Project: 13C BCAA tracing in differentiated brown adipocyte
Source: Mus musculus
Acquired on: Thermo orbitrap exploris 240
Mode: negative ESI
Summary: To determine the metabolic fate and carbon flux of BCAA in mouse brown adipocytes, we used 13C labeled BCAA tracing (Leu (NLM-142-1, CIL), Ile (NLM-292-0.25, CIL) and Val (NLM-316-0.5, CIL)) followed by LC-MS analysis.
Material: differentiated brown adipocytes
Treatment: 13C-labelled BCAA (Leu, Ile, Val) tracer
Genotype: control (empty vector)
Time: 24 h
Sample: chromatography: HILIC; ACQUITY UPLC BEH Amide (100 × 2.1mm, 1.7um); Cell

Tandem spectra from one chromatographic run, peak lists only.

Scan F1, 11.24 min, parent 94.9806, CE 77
59.9673 Th / 0.02
75.9622 Th / 0.03
76.9701 Th / 1.00
94.9806 Th / 0.67

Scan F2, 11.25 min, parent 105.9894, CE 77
44.9642 Th / 0.04
57.9817 Th / 0.03
59.9965 Th / 1.00
60.9888 Th / 0.04
69.9467 Th / 0.03
73.0892 Th / 0.05
105.9895 Th / 0.32

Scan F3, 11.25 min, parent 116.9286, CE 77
99.9258 Th / 0.29
100.9260 Th / 0.01
116.9286 Th / 1.00

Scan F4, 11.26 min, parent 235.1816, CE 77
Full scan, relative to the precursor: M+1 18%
61.9883 Th / 0.05
75.9626 Th / 0.02
76.9700 Th / 0.15
121.0408 Th / 0.26
125.0762 Th / 0.02
154.9474 Th / 0.03
156.9440 Th / 0.06
177.0925 Th / 0.03
178.9838 Th / 0.03
179.1191 Th / 0.05
192.9032 Th / 0.07
216.9103 Th / 0.11
216.9224 Th / 0.04
216.9397 Th / 0.05
235.1816 Th / 1.00

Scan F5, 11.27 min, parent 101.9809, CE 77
40.9461 Th / 0.04
41.9986 Th / 0.04
61.9884 Th / 1.00
68.9496 Th / 0.04
73.0818 Th / 0.04

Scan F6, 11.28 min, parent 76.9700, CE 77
59.9673 Th / 0.05
76.9701 Th / 1.00

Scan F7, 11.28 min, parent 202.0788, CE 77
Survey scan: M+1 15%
61.9884 Th / 0.42
66.0100 Th / 0.44
117.9289 Th / 0.58
137.9408 Th / 1.00
156.8476 Th / 0.28
159.0098 Th / 0.61
167.1837 Th / 0.25

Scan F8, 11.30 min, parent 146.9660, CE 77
45.9935 Th / 0.03
61.9884 Th / 1.00
146.9660 Th / 0.01

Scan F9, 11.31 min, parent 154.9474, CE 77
59.0139 Th / 0.78
61.0091 Th / 0.01
76.9701 Th / 0.22
85.0044 Th / 0.01
94.9807 Th / 0.02
150.8405 Th / 0.01
154.9475 Th / 1.00

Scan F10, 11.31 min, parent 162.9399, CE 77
45.9936 Th / 0.05
56.9958 Th / 0.04
61.9884 Th / 1.00
68.0255 Th / 0.03
68.9959 Th / 0.03
95.0608 Th / 0.02
103.0205 Th / 0.02
116.9211 Th / 0.07
118.0163 Th / 0.02
118.9927 Th / 0.40
122.9678 Th / 0.04
131.8440 Th / 0.02
135.9455 Th / 0.03
142.9763 Th / 0.03

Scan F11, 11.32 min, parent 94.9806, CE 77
59.9673 Th / 0.02
75.9622 Th / 0.02
76.9701 Th / 1.00
94.9806 Th / 0.67

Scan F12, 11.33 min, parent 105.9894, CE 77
59.9966 Th / 1.00
85.9718 Th / 0.04
86.9777 Th / 0.04
105.9895 Th / 0.26

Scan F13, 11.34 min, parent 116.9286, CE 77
99.9258 Th / 0.30
100.9260 Th / 0.01
116.9286 Th / 1.00

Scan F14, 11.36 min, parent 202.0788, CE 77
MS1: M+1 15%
61.9883 Th / 0.67
66.9365 Th / 0.38
76.0578 Th / 0.37
117.9288 Th / 0.57
119.0167 Th / 0.42
135.9453 Th / 0.47
137.9408 Th / 1.00
159.0096 Th / 0.67

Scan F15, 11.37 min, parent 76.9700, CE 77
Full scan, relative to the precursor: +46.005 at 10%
59.9673 Th / 0.08
76.9701 Th / 1.00

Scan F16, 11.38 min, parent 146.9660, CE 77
45.9935 Th / 0.03
61.9883 Th / 1.00
146.9662 Th / 0.02

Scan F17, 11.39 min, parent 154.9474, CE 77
59.0139 Th / 0.86
76.9701 Th / 0.21
85.0044 Th / 0.01
94.9807 Th / 0.03
154.9475 Th / 1.00

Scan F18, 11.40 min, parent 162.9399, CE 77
45.9935 Th / 0.04
56.9959 Th / 0.03
61.9884 Th / 1.00
65.0369 Th / 0.02
66.0097 Th / 0.02
68.0255 Th / 0.05
79.8916 Th / 0.03
92.1258 Th / 0.02
94.9808 Th / 0.02
102.0677 Th / 0.03
116.9212 Th / 0.06
118.9927 Th / 0.46
119.0505 Th / 0.03
122.9681 Th / 0.03
135.9454 Th / 0.04

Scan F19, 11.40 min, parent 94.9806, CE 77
59.9673 Th / 0.01
75.9623 Th / 0.02
76.9701 Th / 1.00
94.9806 Th / 0.67

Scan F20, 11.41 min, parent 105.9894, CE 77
45.9935 Th / 0.04
48.9486 Th / 0.04
59.9965 Th / 1.00
79.0261 Th / 0.03
105.9894 Th / 0.28

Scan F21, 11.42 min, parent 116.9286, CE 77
99.9258 Th / 0.27
100.9261 Th / 0.01
116.9287 Th / 1.00

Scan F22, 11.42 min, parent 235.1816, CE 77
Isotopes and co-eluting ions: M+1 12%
55.0706 Th / 0.02
61.9884 Th / 0.06
76.9701 Th / 0.22
77.9695 Th / 0.02
86.0967 Th / 0.02
108.1340 Th / 0.02
112.1161 Th / 0.02
119.0151 Th / 0.02
121.0408 Th / 0.23
154.9478 Th / 0.04
156.9441 Th / 0.07
176.9281 Th / 0.03
177.0923 Th / 0.03
178.9839 Th / 0.02
179.1190 Th / 0.06
192.9035 Th / 0.07
216.9101 Th / 0.10
216.9229 Th / 0.03
216.9400 Th / 0.04
235.1817 Th / 1.00

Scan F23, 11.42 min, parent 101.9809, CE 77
40.8074 Th / 0.04
41.9986 Th / 0.04
45.5391 Th / 0.04
47.5608 Th / 0.05
61.9884 Th / 1.00
79.4383 Th / 0.05
84.0757 Th / 0.04

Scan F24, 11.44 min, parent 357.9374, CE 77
50.9961 Th / 0.02
56.9431 Th / 0.02
61.9884 Th / 1.00
68.8863 Th / 0.02
103.0662 Th / 0.02
130.8279 Th / 0.03
132.0751 Th / 0.02
258.9215 Th / 0.03
260.2223 Th / 0.02
274.8819 Th / 0.03
276.9326 Th / 0.06
284.3026 Th / 0.02
339.9074 Th / 0.03
348.7407 Th / 0.03

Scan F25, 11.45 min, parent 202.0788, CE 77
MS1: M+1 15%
57.0826 Th / 0.49
61.9885 Th / 0.57
100.9102 Th / 0.40
100.9262 Th / 0.62
110.9153 Th / 0.38
117.9290 Th / 1.00
119.0171 Th / 0.63
137.9408 Th / 0.84
159.0094 Th / 0.88
179.9064 Th / 0.39

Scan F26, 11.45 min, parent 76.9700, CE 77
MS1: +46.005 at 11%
59.9673 Th / 0.07
76.9701 Th / 1.00

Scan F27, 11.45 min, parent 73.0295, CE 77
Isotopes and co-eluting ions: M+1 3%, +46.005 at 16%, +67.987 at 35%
44.9982 Th / 0.02
73.0295 Th / 1.00

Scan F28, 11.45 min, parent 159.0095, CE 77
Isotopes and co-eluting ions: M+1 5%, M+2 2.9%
59.0139 Th / 0.11
60.9753 Th / 0.19
75.9624 Th / 0.11
76.9701 Th / 0.39
116.9402 Th / 0.17
119.0171 Th / 1.00
129.0563 Th / 0.18
131.9468 Th / 0.09
159.0095 Th / 0.71

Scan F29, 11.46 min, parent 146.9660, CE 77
45.9934 Th / 0.04
61.9884 Th / 1.00
146.9658 Th / 0.01

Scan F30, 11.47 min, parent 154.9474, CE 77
59.0139 Th / 0.85
67.0193 Th / 0.01
76.9701 Th / 0.22
85.0045 Th / 0.01
94.9807 Th / 0.04
154.9475 Th / 1.00

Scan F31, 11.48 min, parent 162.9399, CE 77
40.9093 Th / 0.02
45.9935 Th / 0.03
56.9958 Th / 0.02
61.9884 Th / 1.00
71.9761 Th / 0.02
95.0019 Th / 0.01
116.9211 Th / 0.04
118.9927 Th / 0.42
119.0504 Th / 0.02
135.9451 Th / 0.02
142.9928 Th / 0.02

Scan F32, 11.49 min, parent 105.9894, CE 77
41.9404 Th / 0.04
45.9935 Th / 0.04
59.9965 Th / 1.00
83.9394 Th / 0.04
89.9417 Th / 0.03
93.9546 Th / 0.03
105.9895 Th / 0.27

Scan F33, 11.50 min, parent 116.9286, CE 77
99.9258 Th / 0.30
100.9259 Th / 0.01
116.9286 Th / 1.00

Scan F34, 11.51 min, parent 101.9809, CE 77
41.5620 Th / 0.04
47.7432 Th / 0.03
48.3338 Th / 0.04
51.0473 Th / 0.04
58.0299 Th / 0.04
61.9884 Th / 1.00
62.6021 Th / 0.04
72.4119 Th / 0.04

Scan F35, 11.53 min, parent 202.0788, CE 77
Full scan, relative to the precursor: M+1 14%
49.0303 Th / 0.26
57.9950 Th / 0.26
66.0099 Th / 0.55
117.9290 Th / 1.00
136.1336 Th / 0.29
137.9409 Th / 0.62
142.9071 Th / 0.24
169.9893 Th / 0.26

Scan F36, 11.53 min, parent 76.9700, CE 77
59.9674 Th / 0.08
76.9701 Th / 1.00

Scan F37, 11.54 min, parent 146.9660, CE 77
45.9935 Th / 0.03
61.9884 Th / 1.00
146.9661 Th / 0.02

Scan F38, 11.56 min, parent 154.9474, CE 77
59.0139 Th / 0.89
76.9701 Th / 0.24
85.0042 Th / 0.01
94.9806 Th / 0.04
154.9475 Th / 1.00

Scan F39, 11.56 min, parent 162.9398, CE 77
45.9469 Th / 0.02
45.9935 Th / 0.03
56.9960 Th / 0.02
58.9480 Th / 0.02
61.9884 Th / 1.00
67.0260 Th / 0.02
68.0255 Th / 0.03
99.8912 Th / 0.01
109.9421 Th / 0.02
116.9211 Th / 0.05
118.9927 Th / 0.38
119.0505 Th / 0.04
122.9679 Th / 0.02
135.9454 Th / 0.02

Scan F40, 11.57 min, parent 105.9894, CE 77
47.1806 Th / 0.03
57.5772 Th / 0.03
59.8778 Th / 0.03
59.9965 Th / 1.00
76.2200 Th / 0.03
89.5329 Th / 0.03
105.9895 Th / 0.28

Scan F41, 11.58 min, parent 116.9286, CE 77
99.9258 Th / 0.29
100.9260 Th / 0.01
116.9286 Th / 1.00

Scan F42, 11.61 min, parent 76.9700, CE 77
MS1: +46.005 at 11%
59.9673 Th / 0.07
76.9701 Th / 1.00

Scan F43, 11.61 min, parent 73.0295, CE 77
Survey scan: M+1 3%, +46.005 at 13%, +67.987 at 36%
44.9982 Th / 0.02
73.0295 Th / 1.00

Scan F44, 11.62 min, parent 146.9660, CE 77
45.9935 Th / 0.04
61.9884 Th / 1.00
146.9664 Th / 0.01

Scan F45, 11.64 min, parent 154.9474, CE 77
59.0139 Th / 0.88
59.0586 Th / 0.01
76.9701 Th / 0.19
85.0046 Th / 0.01
94.9808 Th / 0.03
154.9475 Th / 1.00

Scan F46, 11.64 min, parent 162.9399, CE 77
45.9935 Th / 0.03
61.9884 Th / 1.00
68.0252 Th / 0.03
100.9261 Th / 0.02
116.9212 Th / 0.05
118.9926 Th / 0.34
119.0504 Th / 0.03
120.0318 Th / 0.03
122.9673 Th / 0.02
135.9452 Th / 0.02
137.1419 Th / 0.02

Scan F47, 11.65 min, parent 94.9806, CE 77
59.9673 Th / 0.02
75.9623 Th / 0.03
76.9701 Th / 1.00
94.9806 Th / 0.67

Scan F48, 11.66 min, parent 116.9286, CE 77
99.9258 Th / 0.28
100.9258 Th / 0.01
116.9286 Th / 1.00

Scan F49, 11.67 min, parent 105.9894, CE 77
41.5579 Th / 0.03
46.5419 Th / 0.04
47.4044 Th / 0.03
51.2637 Th / 0.03
53.4838 Th / 0.03
56.1548 Th / 0.03
59.9965 Th / 1.00
78.9153 Th / 0.03
82.4647 Th / 0.03
86.2908 Th / 0.03
105.9894 Th / 0.26

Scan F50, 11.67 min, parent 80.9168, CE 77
55.0552 Th / 0.01
60.9520 Th / 0.01
67.0668 Th / 0.01
76.8950 Th / 0.01
77.1128 Th / 0.02
80.9168 Th / 1.00

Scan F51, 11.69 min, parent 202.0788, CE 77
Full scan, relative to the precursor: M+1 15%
61.9636 Th / 0.48
100.9265 Th / 0.48
117.9288 Th / 1.00
137.9409 Th / 0.86
140.8603 Th / 0.36

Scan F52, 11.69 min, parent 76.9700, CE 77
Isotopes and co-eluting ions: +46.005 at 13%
59.9673 Th / 0.08
76.9701 Th / 1.00

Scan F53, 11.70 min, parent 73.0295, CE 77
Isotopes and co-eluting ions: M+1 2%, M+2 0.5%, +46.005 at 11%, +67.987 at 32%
44.9982 Th / 0.01
73.0295 Th / 1.00

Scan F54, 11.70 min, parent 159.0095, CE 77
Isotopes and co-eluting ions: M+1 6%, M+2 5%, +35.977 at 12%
49.9895 Th / 0.08
55.0731 Th / 0.09
60.9752 Th / 0.19
76.9702 Th / 0.37
119.0171 Th / 1.00
135.9723 Th / 0.10
159.0096 Th / 0.88

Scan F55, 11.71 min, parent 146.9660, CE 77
45.9935 Th / 0.04
61.9884 Th / 1.00
146.9661 Th / 0.01

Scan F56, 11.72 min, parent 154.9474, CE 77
59.0139 Th / 0.83
76.9701 Th / 0.23
82.9918 Th / 0.01
85.0044 Th / 0.02
94.9806 Th / 0.03
100.0815 Th / 0.01
120.0095 Th / 0.01
120.0149 Th / 0.01
122.9927 Th / 0.01
154.9475 Th / 1.00

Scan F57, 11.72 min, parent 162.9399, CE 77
45.9935 Th / 0.03
58.0541 Th / 0.02
61.9884 Th / 1.00
66.0097 Th / 0.01
100.9262 Th / 0.02
116.9211 Th / 0.05
118.9927 Th / 0.37
119.0506 Th / 0.02
128.9162 Th / 0.02
135.9460 Th / 0.03

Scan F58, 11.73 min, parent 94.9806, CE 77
59.9673 Th / 0.02
75.9622 Th / 0.03
76.9701 Th / 1.00
94.9806 Th / 0.69

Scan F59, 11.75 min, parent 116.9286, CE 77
99.9258 Th / 0.29
100.9261 Th / 0.01
116.9286 Th / 1.00

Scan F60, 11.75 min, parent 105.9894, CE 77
45.9935 Th / 0.04
46.0567 Th / 0.03
53.0741 Th / 0.03
59.9965 Th / 1.00
79.8711 Th / 0.03
105.9895 Th / 0.28
